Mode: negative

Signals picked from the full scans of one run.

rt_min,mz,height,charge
6.90,318.752,2.1e1,-
6.90,250.939,2.0e1,-
6.90,166.888,2.0e1,-
6.90,416.738,1.4e1,-
6.92,362.715,3.3e1,-
6.94,505.611,1.5e1,-
6.94,176.855,1.1e1,-
6.95,190.880,3.0e1,-
6.95,137.003,2.5e1,-
6.95,142.893,1.8e1,-
6.95,188.883,1.5e1,-
6.95,405.687,8.2e0,-
6.97,234.864,1.5e1,-
6.97,314.760,1.2e1,-
6.99,190.884,1.9e1,-
7.01,363.711,2.8e1,-
7.01,340.851,2.7e1,-
7.01,447.679,1.7e1,-
7.02,166.886,2.3e1,-
7.02,115.920,2.1e1,-
7.02,104.925,1.1e1,-
7.02,189.886,9.5e0,-
7.02,555.656,9.1e0,-
7.04,163.883,1.8e1,-
7.04,412.734,1.4e1,-
7.06,303.775,4.2e1,-
7.06,187.879,2.0e1,-
7.06,192.879,1.1e1,-
7.07,429.787,2.8e1,-
7.07,248.933,2.3e1,-
7.07,214.821,2.1e1,-
7.07,102.929,1.8e1,-
7.07,236.863,1.8e1,-
7.09,406.709,2.0e1,-
7.09,218.823,1.9e1,-
7.09,216.823,1.9e1,-
7.09,239.862,1.4e1,-
7.12,300.786,3.4e1,-
7.14,246.849,3.9e1,-
7.14,342.850,2.3e1,-
7.14,238.864,2.1e1,-
7.14,184.884,1.7e1,-
7.14,248.850,1.7e1,-
7.14,370.729,9.8e0,-
7.16,365.714,2.6e1,-
7.16,176.848,2.0e1,-
7.16,237.859,1.6e1,-
7.18,188.883,1.8e1,-
7.18,102.962,1.6e1,-
7.19,220.820,3.3e1,-
7.19,142.891,2.3e1,-
7.19,505.602,1.6e1,-
7.19,452.657,1.6e1,-
7.21,270.855,3.8e1,-
7.21,240.857,3.8e1,-
7.21,401.801,1.9e1,-
7.21,136.890,9.1e0,-
7.21,117.926,9.1e0,-
7.21,594.610,8.8e0,-
7.23,261.812,1.8e1,-
7.23,239.861,1.7e1,-
7.23,316.859,1.7e1,-
7.24,344.848,2.5e1,-
7.24,200.885,2.4e1,-
7.24,218.821,2.2e1,-
7.24,100.926,2.1e1,-
7.26,447.660,1.8e1,-
7.26,216.817,1.6e1,-
7.26,186.886,1.4e1,-
7.26,222.816,1.2e1,-
7.26,180.936,1.1e1,-
7.28,248.928,3.1e1,-
7.28,446.682,1.7e1,-
7.28,404.703,1.7e1,-
7.28,300.866,1.0e1,-
7.29,309.778,1.9e1,-
7.29,317.758,1.5e1,-
7.31,246.848,3.0e1,-
7.33,102.932,2.7e1,-
7.33,174.890,1.7e1,-
7.33,146.926,1.6e1,-
7.33,461.742,1.3e1,-
7.35,322.740,1.9e1,-
7.35,633.579,1.4e1,-
7.36,202.884,3.0e1,-
7.36,145.893,2.3e1,-
7.36,100.930,1.8e1,-
7.36,208.862,8.1e0,-
7.38,651.632,1.5e1,-
7.40,242.858,3.3e1,-
7.40,188.881,2.0e1,-
7.40,236.859,1.4e1,-
7.41,218.821,1.9e1,-
7.41,730.584,1.1e1,-
7.43,238.857,2.8e1,-
7.43,250.934,2.0e1,-
7.43,246.930,1.9e1,-
7.43,216.821,1.9e1,-
7.43,237.865,1.6e1,-
7.45,102.961,1.6e1,-
